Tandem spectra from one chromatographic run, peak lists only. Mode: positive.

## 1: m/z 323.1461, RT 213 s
323.146 100
307.189 28
183.103 21
135.079 20
161.132 19
205.125 17
306.207 16
225.143 16
289.179 14
321.132 13
99.042 13
321.167 12
249.151 12
265.132 12
292.188 12
160.106 11
165.051 11
231.025 11
307.164 11
143.106 11
156.090 11
151.117 11

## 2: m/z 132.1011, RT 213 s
132.101 100
86.094 24
87.098 5

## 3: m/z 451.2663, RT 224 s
451.265 100
449.250 30
449.213 28
227.124 20
295.152 19
231.128 15
213.111 13
245.136 13
415.195 12
433.216 10
267.170 10
249.114 10
249.148 9
335.144 8
377.193 8
391.215 8
436.286 8
417.202 8
250.115 7
378.437 7
434.256 7
435.242 7

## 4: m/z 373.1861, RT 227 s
373.183 100
149.058 56
337.198 54
339.181 51
341.239 48
371.196 46
137.094 43
153.088 42
93.070 41
355.173 41
171.098 39
336.187 39
173.084 38
179.071 38
295.196 38
354.201 36
125.094 33
253.111 33
283.183 33
209.151 31
353.158 31
124.085 30

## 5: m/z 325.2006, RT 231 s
325.201 100
139.073 73
125.096 48
156.104 48
109.099 47
307.199 47
309.171 46
323.152 45
173.099 45
273.136 42
289.179 41
167.103 41
135.079 40
121.101 40
189.115 40
273.192 40
309.195 39
155.108 38
179.102 38
291.200 38
306.174 38
95.083 36

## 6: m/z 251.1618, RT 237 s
251.161 100
235.095 21
119.086 18
235.174 12
135.102 10
232.105 10
172.131 10
81.071 10
143.081 10
169.088 10
231.095 10
207.177 9
235.125 9
149.136 9
187.146 9
109.059 9
188.107 9
147.092 9
247.019 8
95.087 8
166.118 8
149.058 8

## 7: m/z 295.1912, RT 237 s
295.192 100
209.117 74
277.177 64
279.159 46
163.108 43
259.167 43
183.101 40
121.102 38
157.098 37
127.113 37
277.210 33
293.173 29
217.899 28
279.122 27
97.102 26
219.089 26
167.137 26
265.129 25
95.086 25
125.058 25
125.096 25
210.122 25

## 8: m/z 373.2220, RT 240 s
373.224 100
149.059 69
337.203 31
179.103 29
355.217 28
125.094 25
132.101 25
133.099 25
155.106 24
221.107 22
109.098 22
157.083 22
371.167 21
353.228 20
189.111 20
199.128 19
167.104 19
207.137 18
171.125 17
273.184 17
134.107 17
371.203 16

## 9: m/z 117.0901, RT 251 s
117.101 100
117.050 85
116.071 78
117.069 75
117.084 20

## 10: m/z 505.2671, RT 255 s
227.129 100
267.157 84
487.256 83
245.138 64
261.110 42
488.258 27
317.161 23
265.139 23
268.160 19
485.287 18
469.238 17
95.081 17
262.114 16
161.095 16
151.073 15
471.314 14
388.245 14
125.096 14
99.044 14
171.081 14
451.236 13
373.198 13

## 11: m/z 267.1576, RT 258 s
267.156 100
249.144 18
147.116 13
231.137 13
173.094 11
211.107 10
250.179 9
250.150 9
223.204 9
251.163 9
211.070 8
143.110 8
223.088 8
248.111 8
113.064 8
123.078 8
203.061 8
111.078 8
208.105 8
227.123 8
242.117 8
127.109 7

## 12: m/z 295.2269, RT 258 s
278.217 100
99.078 94
279.158 93
295.230 89
151.113 85
149.136 66
95.082 61
277.177 61
259.206 60
133.101 60
277.217 60
293.206 60
109.064 58
179.144 58
235.130 58
279.203 55
189.107 54
133.106 47
162.138 44
262.118 44
240.052 44
278.184 43

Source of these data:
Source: Homo sapiens
Mass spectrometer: maXis
Study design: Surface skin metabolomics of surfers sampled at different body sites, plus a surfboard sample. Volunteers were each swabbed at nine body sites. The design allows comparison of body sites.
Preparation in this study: Swab samples analyzed by LC-MS on a C18 column in positive mode, maXis instrument.
Method: C18 column, positive mode, maXis
Material: skin swab, foot
Study: Surferbiome London
Tags: surferbiome, american gut
